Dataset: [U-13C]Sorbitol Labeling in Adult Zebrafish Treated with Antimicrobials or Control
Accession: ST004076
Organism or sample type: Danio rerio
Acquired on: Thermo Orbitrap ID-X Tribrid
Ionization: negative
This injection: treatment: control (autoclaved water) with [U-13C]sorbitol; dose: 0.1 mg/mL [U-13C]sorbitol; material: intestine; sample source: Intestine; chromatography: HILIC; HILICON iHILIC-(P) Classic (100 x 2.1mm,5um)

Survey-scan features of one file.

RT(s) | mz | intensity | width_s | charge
210 | 227.140 | 7.3e3 | 62 | -
211 | 114.936 | 9.3e3 | 11 | -
212 | 185.043 | 4.9e3 | 10 | -
212 | 277.056 | 4.8e3 | 10 | -
212 | 100.023 | 7.5e4 | 5 | -
212 | 231.135 | 1.2e4 | 33 | 1
213 | 115.040 | 1.3e5 | 4 | -
213 | 99.009 | 2.3e4 | 5 | -
213 | 147.030 | 5.4e3 | 16 | -
213 | 235.108 | 5.0e3 | 15 | -
214 | 337.035 | 4.5e3 | 9 | -
214 | 151.044 | 4.3e3 | 2 | -
216 | 73.030 | 7.0e4 | 7 | -
216 | 98.025 | 7.9e3 | 13 | -
216 | 75.009 | 6.0e3 | 14 | -
217 | 347.110 | 8.4e3 | 7 | 1
217 | 96.970 | 4.5e3 | 19 | -
217 | 100.023 | 1.6e5 | 4 | -
217 | 210.044 | 8.6e3 | 10 | -
217 | 243.068 | 5.5e3 | 3 | -
217 | 147.030 | 4.4e3 | 7 | -
217 | 145.015 | 4.1e3 | 11 | -
217 | 404.102 | 4.1e3 | 10 | -
218 | 73.030 | 6.4e4 | 2 | 1
218 | 134.895 | 1.9e4 | 64 | -
218 | 136.891 | 4.5e3 | 51 | -
218 | 83.025 | 4.2e3 | 8 | -
218 | 98.025 | 4.2e3 | 9 | -
219 | 100.023 | 1.6e5 | 2 | -
219 | 110.025 | 7.5e3 | 9 | -
219 | 114.937 | 5.9e3 | 4 | -
220 | 111.020 | 5.7e4 | 6 | 1
220 | 347.073 | 6.5e3 | 7 | 1
220 | 357.055 | 4.3e3 | 15 | -
220 | 289.067 | 4.2e3 | 12 | 1
220 | 100.023 | 1.5e5 | 2 | -
220 | 487.132 | 5.4e3 | 7 | -
221 | 267.044 | 2.5e4 | 10 | 1
221 | 185.009 | 1.7e4 | 9 | -
221 | 325.065 | 1.0e4 | 10 | -
